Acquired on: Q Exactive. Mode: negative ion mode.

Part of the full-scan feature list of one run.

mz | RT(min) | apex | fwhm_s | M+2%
94.981 | 1.04 | 1.7e6 | 17 | -
885.558 | 1.45 | 1.9e6 | 11 | 29
788.552 | 1.45 | 9.3e5 | 15 | 14
766.548 | 1.48 | 7.5e5 | 56 | 19
654.306 | 1.50 | 7.9e5 | 11 | 5
846.595 | 1.53 | 1.3e6 | 48 | -
818.562 | 1.53 | 7.5e5 | 41 | -
820.577 | 1.55 | 1.8e6 | 56 | 14
792.546 | 1.55 | 1.1e6 | 39 | -
374.246 | 1.58 | 1.7e6 | 27 | 3
255.233 | 1.58 | 1.4e6 | 37 | 2
283.265 | 1.58 | 9.6e5 | 24 | -
157.124 | 2.01 | 8.7e5 | 23 | -
333.092 | 2.13 | 1.4e6 | 35 | -
143.108 | 2.16 | 6.5e5 | 48 | -
192.049 | 2.18 | 1.5e6 | 38 | -
242.177 | 2.18 | 7.3e5 | 26 | -
421.081 | 2.30 | 1.2e6 | 21 | 3
405.086 | 2.30 | 9.8e5 | 21 | -
481.102 | 2.30 | 7.0e5 | 23 | -
129.092 | 2.31 | 6.9e5 | 38 | -
115.077 | 2.41 | 8.8e5 | 18 | -
483.117 | 2.48 | 2.0e7 | 42 | 4
482.121 | 2.48 | 4.6e6 | 49 | -
144.031 | 2.56 | 1.1e6 | 6 | -
260.029 | 2.61 | 7.6e5 | 29 | -
519.070 | 2.63 | 7.6e5 | 26 | -
259.031 | 2.66 | 1.0e7 | 27 | -
129.020 | 2.66 | 6.5e5 | 6 | -
451.091 | 2.71 | 5.0e6 | 42 | 3
84.009 | 2.71 | 1.3e6 | 11 | -
450.095 | 2.71 | 1.1e6 | 42 | -
467.086 | 2.71 | 8.6e5 | 32 | -
144.031 | 2.74 | 2.7e6 | 8 | -
204.052 | 2.74 | 9.3e5 | 35 | -
84.009 | 2.79 | 1.4e6 | 5 | -
423.096 | 2.86 | 6.0e6 | 25 | -
422.100 | 2.91 | 1.6e6 | 25 | -
391.070 | 2.91 | 9.1e5 | 32 | -
121.030 | 2.91 | 7.1e5 | 9 | -
130.931 | 2.99 | 2.4e6 | 9 | -
196.867 | 2.99 | 6.2e5 | 24 | -
194.869 | 2.99 | 6.0e5 | 26 | -
205.036 | 3.01 | 2.0e6 | 35 | 2
114.936 | 3.01 | 1.6e6 | 27 | -
132.930 | 3.01 | 1.1e6 | 9 | -
116.935 | 3.01 | 7.5e5 | 26 | -
259.046 | 3.04 | 1.6e6 | 17 | -
123.902 | 3.04 | 1.1e6 | 29 | -
161.046 | 3.04 | 9.3e5 | 24 | -
130.931 | 3.06 | 2.4e6 | 6 | -
89.025 | 3.09 | 2.3e6 | 6 | -
161.009 | 3.11 | 1.5e6 | 6 | -
103.004 | 3.14 | 1.0e6 | 6 | -
89.025 | 3.16 | 4.0e6 | 7 | -
71.014 | 3.16 | 1.2e6 | 27 | -
117.019 | 3.19 | 3.1e6 | 18 | -
161.010 | 3.19 | 2.5e6 | 22 | 1
135.030 | 3.19 | 2.4e6 | 24 | -
75.009 | 3.21 | 6.9e5 | 10 | -
379.070 | 3.26 | 1.7e6 | 25 | 3
335.080 | 3.26 | 1.1e6 | 6 | 1
115.004 | 3.29 | 1.7e6 | 13 | -
145.015 | 3.31 | 1.1e7 | 43 | 1
103.004 | 3.31 | 2.2e6 | 18 | -
99.009 | 3.31 | 1.7e6 | 67 | -
203.020 | 3.34 | 3.4e6 | 24 | 1
407.065 | 3.36 | 1.3e6 | 19 | -
129.020 | 3.41 | 7.4e6 | 28 | -
111.009 | 3.46 | 1.5e6 | 90 | -
115.004 | 3.49 | 1.4e6 | 13 | -
393.049 | 3.51 | 6.1e5 | 11 | -
117.019 | 3.66 | 1.6e6 | 9 | -
115.004 | 3.66 | 1.0e6 | 24 | -
75.009 | 3.84 | 7.4e6 | 10 | -
259.031 | 3.86 | 1.6e6 | 31 | -
75.009 | 3.91 | 1.1e7 | 4 | -
749.145 | 3.91 | 7.9e5 | 21 | 8
75.009 | 3.99 | 1.7e7 | 13 | -
469.102 | 4.03 | 1.6e7 | 44 | 4
363.075 | 4.03 | 8.1e6 | 42 | 3
451.091 | 4.03 | 4.1e6 | 48 | -
468.105 | 4.03 | 3.7e6 | 43 | -
362.079 | 4.03 | 2.1e6 | 45 | -
450.095 | 4.03 | 9.8e5 | 48 | -
423.096 | 4.03 | 9.0e5 | 29 | 4
178.051 | 4.04 | 1.7e6 | 36 | -
277.021 | 4.08 | 1.5e6 | 30 | -
103.004 | 4.09 | 8.8e6 | 22 | 1
75.009 | 4.16 | 1.7e7 | 13 | -
89.025 | 4.16 | 1.0e7 | 6 | -
149.046 | 4.16 | 3.0e6 | 9 | -
89.025 | 4.23 | 1.4e7 | 4 | -
189.005 | 4.31 | 5.9e6 | 34 | -
135.030 | 4.31 | 1.7e6 | 18 | -
407.065 | 4.31 | 1.2e6 | 31 | -
437.075 | 4.31 | 1.1e6 | 71 | -
73.030 | 4.31 | 8.8e5 | 16 | -
218.104 | 4.31 | 8.0e5 | 47 | -
118.023 | 4.31 | 7.5e5 | 15 | -
379.017 | 4.33 | 1.8e6 | 24 | -
411.043 | 4.33 | 1.4e6 | 33 | -
287.041 | 4.33 | 6.6e5 | 33 | -
89.025 | 4.33 | 1.7e7 | 9 | -
149.046 | 4.38 | 4.5e6 | 13 | -
99.009 | 4.38 | 1.7e6 | 19 | -
161.010 | 4.41 | 2.5e6 | 25 | -
117.019 | 4.43 | 2.0e7 | 41 | -
450.059 | 4.43 | 2.5e6 | 33 | -
452.058 | 4.43 | 1.7e6 | 32 | -
389.018 | 4.43 | 7.5e5 | 38 | -
164.072 | 4.46 | 1.7e6 | 10 | -
444.072 | 4.48 | 1.0e6 | 40 | -
75.009 | 4.48 | 6.1e6 | 10 | -
89.025 | 4.51 | 1.7e7 | 10 | 1
221.031 | 4.51 | 1.5e7 | 43 | 2
149.046 | 4.51 | 5.5e6 | 25 | -
71.014 | 4.51 | 3.8e6 | 44 | -
174.099 | 4.53 | 2.3e6 | 13 | -
451.055 | 4.55 | 9.5e6 | 33 | -
443.069 | 4.58 | 6.7e6 | 37 | -
465.051 | 4.58 | 7.6e5 | 52 | -
395.048 | 4.58 | 6.3e5 | 61 | -
421.044 | 4.63 | 4.2e6 | 40 | -
420.048 | 4.63 | 1.0e6 | 40 | -
393.049 | 4.63 | 8.7e5 | 41 | -
161.010 | 4.65 | 2.0e6 | 22 | -
99.009 | 4.65 | 1.7e6 | 28 | -
111.009 | 4.65 | 1.4e6 | 16 | -
89.025 | 4.70 | 1.4e7 | 13 | -
409.081 | 4.82 | 8.2e6 | 61 | -
408.084 | 4.82 | 2.0e6 | 61 | -
258.062 | 4.82 | 1.2e6 | 39 | 1
410.084 | 4.90 | 1.2e6 | 64 | -
367.053 | 4.90 | 9.1e5 | 41 | 3
89.025 | 4.93 | 7.0e6 | 13 | -
94.981 | 5.05 | 2.3e6 | 273 | -
75.009 | 5.05 | 1.6e6 | 18 | -
130.088 | 5.20 | 6.2e6 | 55 | -
137.105 | 5.20 | 2.4e6 | 54 | -
75.009 | 5.20 | 2.1e6 | 27 | -
390.050 | 5.55 | 7.0e5 | 67 | -
187.025 | 5.58 | 6.1e5 | 30 | -
85.030 | 5.60 | 1.7e6 | 52 | -
89.025 | 5.65 | 4.1e6 | 40 | -
112.988 | 5.65 | 1.5e6 | 10 | -
102.020 | 5.68 | 9.3e5 | 10 | -
75.009 | 5.73 | 1.0e6 | 4 | -
75.009 | 5.77 | 1.1e6 | 13 | -
112.988 | 5.80 | 3.6e6 | 6 | -
85.030 | 5.80 | 3.2e6 | 12 | -
144.007 | 5.85 | 8.8e5 | 139 | -
111.009 | 5.87 | 6.6e6 | 15 | -
149.046 | 5.87 | 1.6e6 | 51 | -
189.005 | 5.87 | 1.2e6 | 46 | -
384.051 | 5.87 | 9.6e5 | 31 | -
103.004 | 5.87 | 9.0e5 | 7 | -
147.030 | 5.90 | 8.1e6 | 12 | -
391.034 | 5.90 | 6.9e6 | 40 | -
112.988 | 5.90 | 4.7e6 | 6 | -
390.037 | 5.90 | 1.7e6 | 40 | -
83.014 | 5.90 | 1.5e6 | 18 | -
364.053 | 5.92 | 1.5e6 | 24 | -
87.009 | 5.92 | 1.8e6 | 15 | -
348.030 | 5.92 | 9.4e5 | 25 | -
190.036 | 5.95 | 6.6e6 | 33 | 2
85.030 | 5.95 | 3.9e6 | 24 | -
135.030 | 5.95 | 2.9e6 | 54 | -
177.041 | 5.95 | 1.7e6 | 79 | -
115.004 | 5.95 | 8.7e5 | 66 | -
129.020 | 5.97 | 4.1e7 | 39 | 1
191.020 | 5.97 | 3.9e7 | 40 | -
173.010 | 5.97 | 1.9e7 | 31 | -
233.031 | 5.97 | 1.0e7 | 55 | 2
147.030 | 5.97 | 9.8e6 | 24 | -
142.999 | 5.97 | 9.5e6 | 30 | -
99.009 | 5.97 | 8.4e6 | 31 | -
347.027 | 5.97 | 6.7e6 | 24 | -
383.048 | 5.97 | 6.2e6 | 30 | -
221.031 | 5.97 | 5.0e6 | 48 | -
102.020 | 5.97 | 2.7e6 | 15 | -
401.058 | 5.97 | 2.3e6 | 30 | -
365.037 | 5.97 | 2.0e6 | 23 | 4
83.014 | 5.97 | 1.5e6 | 15 | -
226.997 | 5.97 | 1.2e6 | 26 | -
101.025 | 6.00 | 1.4e6 | 69 | -
165.041 | 6.05 | 1.7e6 | 34 | -
414.062 | 6.05 | 1.1e6 | 37 | -
413.058 | 6.10 | 6.5e6 | 38 | -
112.988 | 6.17 | 3.6e6 | 7 | -
409.044 | 6.20 | 4.1e6 | 3 | -
89.025 | 6.20 | 4.0e6 | 16 | -
135.030 | 6.20 | 3.1e6 | 16 | -
599.021 | 6.20 | 1.7e6 | 3 | -
381.049 | 6.20 | 9.5e5 | 47 | -
408.048 | 6.20 | 9.4e5 | 3 | -
427.055 | 6.20 | 8.6e5 | 3 | -
408.060 | 6.20 | 8.4e5 | 3 | -
362.042 | 6.25 | 9.7e5 | 76 | -
163.025 | 6.42 | 1.3e7 | 61 | -
75.009 | 6.60 | 9.5e5 | 32 | -
363.039 | 6.70 | 3.7e6 | 78 | -
135.030 | 6.70 | 3.3e6 | 12 | -
377.054 | 6.70 | 3.1e6 | 81 | -
99.009 | 6.70 | 2.8e6 | 20 | -
335.044 | 6.70 | 2.8e6 | 36 | -
117.019 | 6.70 | 2.3e6 | 33 | -
376.058 | 6.70 | 7.9e5 | 74 | -
307.049 | 6.70 | 7.0e5 | 27 | -
334.047 | 6.70 | 6.2e5 | 38 | -
71.014 | 6.75 | 6.0e5 | 17 | -
116.072 | 6.85 | 6.4e5 | 8 | -
122.086 | 6.85 | 6.3e5 | 8 | -
163.025 | 6.97 | 1.4e7 | 38 | 1
173.010 | 6.97 | 6.5e6 | 45 | -
355.053 | 6.97 | 4.5e6 | 84 | -
135.030 | 6.97 | 3.2e6 | 11 | -
391.070 | 7.00 | 6.4e5 | 42 | -
122.086 | 7.02 | 1.2e6 | 11 | -
116.072 | 7.02 | 1.1e6 | 12 | -
437.075 | 7.14 | 1.1e6 | 28 | 3
114.056 | 7.15 | 6.2e6 | 16 | -
147.030 | 7.15 | 3.0e6 | 9 | -
128.036 | 7.15 | 2.2e6 | 13 | -
146.046 | 7.15 | 2.2e6 | 16 | -
454.089 | 7.15 | 1.1e6 | 22 | -
120.070 | 7.15 | 9.6e5 | 16 | -
454.102 | 7.15 | 9.0e5 | 18 | -
254.016 | 7.15 | 8.7e5 | 55 | -
455.086 | 7.19 | 4.6e6 | 20 | -
172.026 | 7.20 | 1.9e6 | 9 | -
177.041 | 7.22 | 1.9e6 | 34 | -
115.004 | 7.25 | 2.6e6 | 6 | -
75.009 | 7.25 | 8.0e5 | 15 | -
187.025 | 7.27 | 5.0e6 | 18 | 1
175.025 | 7.27 | 2.5e6 | 19 | -
154.999 | 7.27 | 7.9e5 | 19 | -
394.081 | 7.29 | 1.1e6 | 25 | -
395.065 | 7.30 | 7.7e5 | 27 | -
174.041 | 7.35 | 1.0e6 | 15 | -
152.996 | 7.35 | 6.4e5 | 16 | -
409.044 | 7.37 | 1.2e6 | 51 | 4
390.037 | 7.37 | 6.5e5 | 16 | -
391.034 | 7.39 | 2.4e6 | 16 | 3
87.009 | 7.40 | 1.2e6 | 48 | -
423.060 | 7.45 | 6.5e6 | 24 | -
173.010 | 7.45 | 4.4e6 | 12 | -
99.009 | 7.45 | 2.4e6 | 33 | -
190.094 | 7.45 | 2.2e6 | 13 | -
180.067 | 7.45 | 2.0e6 | 15 | -
422.063 | 7.45 | 1.5e6 | 25 | -
383.048 | 7.47 | 2.5e6 | 21 | -
401.058 | 7.47 | 9.9e5 | 52 | -
191.020 | 7.47 | 2.2e7 | 57 | 1
147.030 | 7.50 | 5.0e6 | 22 | -
461.075 | 7.50 | 1.3e6 | 19 | -
105.019 | 7.52 | 5.6e6 | 6 | -
171.030 | 7.52 | 1.5e6 | 22 | -
261.062 | 7.57 | 9.0e6 | 21 | -
135.030 | 7.57 | 3.7e6 | 13 | -
88.004 | 7.60 | 9.1e5 | 12 | -
217.036 | 7.60 | 8.1e5 | 18 | -
219.032 | 7.62 | 2.1e6 | 12 | -
305.033 | 7.62 | 1.3e6 | 15 | 2
406.044 | 7.62 | 1.2e6 | 27 | -
320.044 | 7.62 | 1.1e6 | 13 | -
476.086 | 7.62 | 9.7e5 | 18 | 16
375.075 | 7.62 | 7.7e5 | 13 | -
249.043 | 7.62 | 7.3e5 | 13 | -
323.044 | 7.62 | 6.2e5 | 19 | -
87.009 | 7.67 | 1.5e6 | 16 | -
88.004 | 7.67 | 1.0e6 | 11 | -
206.031 | 7.70 | 6.6e6 | 24 | -
135.030 | 7.70 | 4.3e6 | 9 | -
405.049 | 7.75 | 8.9e5 | 45 | -
130.015 | 7.77 | 1.2e6 | 16 | -
440.086 | 7.79 | 1.2e6 | 40 | -
323.063 | 7.80 | 9.0e5 | 28 | 5
145.015 | 7.87 | 1.8e7 | 69 | -
469.101 | 7.87 | 1.4e6 | 15 | -
88.004 | 7.92 | 8.5e5 | 9 | -
209.031 | 7.95 | 3.9e6 | 48 | -
130.015 | 7.95 | 1.5e6 | 24 | -
103.004 | 7.95 | 1.1e6 | 31 | -
71.014 | 7.95 | 6.7e5 | 23 | -
173.009 | 7.97 | 8.9e7 | 7 | -
87.009 | 8.00 | 1.8e6 | 15 | -
124.988 | 8.02 | 1.5e6 | 9 | -
99.009 | 8.05 | 2.2e6 | 34 | -
173.001 | 8.05 | 1.0e6 | 9 | -
373.023 | 8.05 | 8.3e5 | 12 | -
381.049 | 8.07 | 1.7e6 | 8 | -
128.983 | 8.07 | 7.4e5 | 12 | -
344.032 | 8.09 | 7.7e5 | 8 | -
173.009 | 8.09 | 1.4e8 | 7 | 1
345.028 | 8.11 | 3.1e6 | 7 | -
363.038 | 8.11 | 2.2e6 | 8 | -
362.042 | 8.11 | 6.2e5 | 10 | -
335.044 | 8.12 | 1.1e7 | 6 | 10
142.999 | 8.12 | 9.8e6 | 21 | -
317.033 | 8.12 | 5.1e6 | 7 | 2
355.053 | 8.12 | 3.1e6 | 12 | 4
309.047 | 8.12 | 2.9e6 | 10 | 3
334.047 | 8.12 | 2.7e6 | 6 | -
94.981 | 8.12 | 2.4e6 | 39 | -
353.054 | 8.12 | 2.2e6 | 12 | -
124.988 | 8.12 | 1.7e6 | 13 | -
316.037 | 8.12 | 1.3e6 | 7 | -
249.043 | 8.12 | 1.1e6 | 8 | -
71.014 | 8.12 | 9.8e5 | 10 | -
116.983 | 8.12 | 8.8e5 | 18 | -
350.054 | 8.12 | 6.2e5 | 36 | -
166.055 | 8.12 | 6.1e5 | 25 | -
343.053 | 8.12 | 6.1e5 | 9 | -
351.039 | 8.12 | 6.0e5 | 9 | 34
195.051 | 8.14 | 1.1e6 | 15 | -
307.048 | 8.19 | 1.7e7 | 12 | -
306.052 | 8.19 | 4.3e6 | 10 | -
163.025 | 8.19 | 4.8e7 | 10 | -
154.999 | 8.19 | 1.8e6 | 46 | -
309.064 | 8.22 | 1.7e6 | 10 | -
341.019 | 8.22 | 8.4e5 | 8 | -
278.931 | 8.22 | 6.6e5 | 9 | -
129.020 | 8.24 | 6.7e6 | 16 | -
117.019 | 8.24 | 3.9e6 | 7 | -
135.030 | 8.27 | 1.2e9 | 7 | -
103.004 | 8.27 | 1.0e7 | 21 | -
165.041 | 8.27 | 7.1e6 | 16 | -
164.028 | 8.27 | 2.7e6 | 22 | -
101.005 | 8.27 | 7.7e5 | 9 | -
391.001 | 8.27 | 7.2e5 | 7 | -
459.045 | 8.27 | 6.1e5 | 7 | -
327.058 | 8.29 | 2.8e6 | 18 | -
279.053 | 8.29 | 1.9e8 | 17 | 2
278.057 | 8.29 | 4.7e7 | 17 | -
313.024 | 8.29 | 8.8e6 | 14 | 3
245.044 | 8.29 | 4.1e6 | 11 | 4
295.013 | 8.29 | 2.8e6 | 11 | 1
431.051 | 8.29 | 2.5e6 | 10 | 3
299.063 | 8.29 | 1.6e6 | 9 | -
71.014 | 8.29 | 1.6e6 | 6 | -
136.033 | 8.32 | 5.4e7 | 7 | -
135.025 | 8.32 | 1.1e7 | 12 | -
75.009 | 8.32 | 9.8e6 | 9 | -
135.071 | 8.32 | 6.6e6 | 10 | -
89.025 | 8.32 | 3.9e6 | 18 | -
135.023 | 8.32 | 2.9e6 | 15 | -
135.045 | 8.32 | 1.4e6 | 7 | -
137.034 | 8.34 | 1.4e7 | 15 | -
271.067 | 8.34 | 1.1e7 | 9 | -
117.019 | 8.34 | 5.6e6 | 9 | -
135.021 | 8.34 | 1.9e6 | 13 | -
293.049 | 8.34 | 1.5e6 | 13 | -
134.988 | 8.37 | 5.6e6 | 9 | -
135.074 | 8.37 | 2.2e6 | 6 | -
135.036 | 8.39 | 6.6e6 | 9 | -
146.018 | 8.39 | 4.6e6 | 4 | -
87.009 | 8.39 | 2.1e6 | 16 | -
71.014 | 8.39 | 1.5e6 | 6 | -
135.039 | 8.39 | 1.4e6 | 6 | -
135.038 | 8.41 | 9.7e5 | 7 | -
279.069 | 8.41 | 8.9e5 | 4 | -
144.966 | 8.41 | 8.7e5 | 6 | -
281.052 | 8.44 | 2.5e7 | 7 | 2
309.047 | 8.44 | 4.4e6 | 8 | -
315.057 | 8.44 | 7.5e5 | 9 | -
199.805 | 8.46 | 8.6e5 | 15 | -
158.994 | 8.46 | 7.3e5 | 10 | -
87.009 | 8.49 | 4.1e6 | 6 | -
335.043 | 8.49 | 2.6e6 | 41 | -
197.808 | 8.49 | 1.7e6 | 16 | -
195.811 | 8.49 | 1.2e6 | 16 | -
288.041 | 8.49 | 1.1e6 | 12 | -
116.007 | 8.49 | 6.8e5 | 15 | -
96.970 | 8.51 | 7.6e6 | 12 | -
99.009 | 8.51 | 2.2e6 | 15 | -
145.014 | 8.54 | 7.6e8 | 13 | 1
291.036 | 8.54 | 2.2e7 | 10 | 2
180.991 | 8.54 | 9.0e6 | 13 | 35
289.038 | 8.54 | 4.2e6 | 13 | -
337.042 | 8.54 | 4.1e6 | 16 | -
98.967 | 8.54 | 2.7e6 | 24 | -
208.986 | 8.54 | 2.2e6 | 43 | -
214.997 | 8.54 | 1.6e6 | 12 | -
210.983 | 8.54 | 8.4e5 | 28 | -
88.004 | 8.54 | 6.7e5 | 47 | -
127.004 | 8.54 | 6.2e5 | 15 | -
115.004 | 8.56 | 1.6e7 | 13 | -
71.014 | 8.56 | 3.4e6 | 13 | -
144.007 | 8.56 | 1.5e6 | 21 | -
128.036 | 8.56 | 1.1e6 | 40 | -
323.044 | 8.56 | 9.7e5 | 18 | -
334.047 | 8.56 | 6.8e5 | 37 | -
174.041 | 8.59 | 4.0e6 | 31 | -
226.013 | 8.59 | 1.0e6 | 43 | -
318.065 | 8.59 | 6.1e5 | 21 | -
161.009 | 8.61 | 2.0e6 | 43 | -
135.024 | 8.61 | 1.1e6 | 6 | -
118.051 | 8.61 | 9.9e5 | 13 | -
145.025 | 8.61 | 7.1e5 | 15 | -
